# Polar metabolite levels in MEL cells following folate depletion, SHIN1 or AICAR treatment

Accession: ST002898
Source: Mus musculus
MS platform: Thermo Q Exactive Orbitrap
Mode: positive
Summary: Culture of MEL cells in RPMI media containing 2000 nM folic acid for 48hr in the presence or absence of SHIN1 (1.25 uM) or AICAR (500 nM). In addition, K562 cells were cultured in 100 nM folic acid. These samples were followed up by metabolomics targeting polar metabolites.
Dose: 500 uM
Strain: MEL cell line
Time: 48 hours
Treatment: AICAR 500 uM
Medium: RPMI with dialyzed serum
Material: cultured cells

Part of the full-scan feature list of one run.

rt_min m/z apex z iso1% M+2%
2.97 199.181 2.5e5 - - -
2.99 352.105 1.5e6 1 12 -
2.99 126.038 8.0e5 - - -
2.99 437.121 6.2e5 - - -
2.99 276.071 6.2e5 - - -
2.99 322.113 5.5e5 - - -
2.99 267.108 4.6e5 - - -
2.99 788.671 4.1e5 - - -
2.99 351.108 3.5e5 - - -
2.99 116.071 3.4e5 - - -
2.99 276.269 2.6e5 - - -
2.99 341.109 2.5e5 - - -
3.01 237.048 1.2e6 - - -
3.01 244.043 1.0e6 - - -
3.01 161.045 9.9e5 - - -
3.01 239.087 9.8e5 - - -
3.01 286.104 5.1e5 - - -
3.01 202.083 4.4e5 - - -
3.01 84.057 3.9e5 - - -
3.01 760.617 3.3e5 - - -
3.01 388.087 3.0e5 - - -
3.01 261.072 2.5e5 - - -
3.01 87.399 2.4e5 - - -
3.04 171.040 2.3e6 - - -
3.04 242.114 2.2e6 - - -
3.04 273.108 2.2e6 - - -
3.04 143.082 2.0e6 - - -
3.04 153.030 2.0e6 - - -
3.04 224.067 1.9e6 - - -
3.04 263.076 1.8e6 - - -
3.04 318.080 1.3e6 1 4 -
3.04 454.136 1.3e6 - - -
3.04 242.063 1.2e6 - - -
3.04 468.116 1.1e6 - - -
3.04 158.045 1.1e6 - - -
3.04 214.119 1.1e6 - - -
3.04 460.087 1.0e6 1 5 -
3.04 235.093 1.0e6 - - -
3.04 252.108 9.9e5 - - -
3.04 288.071 9.4e5 - - -
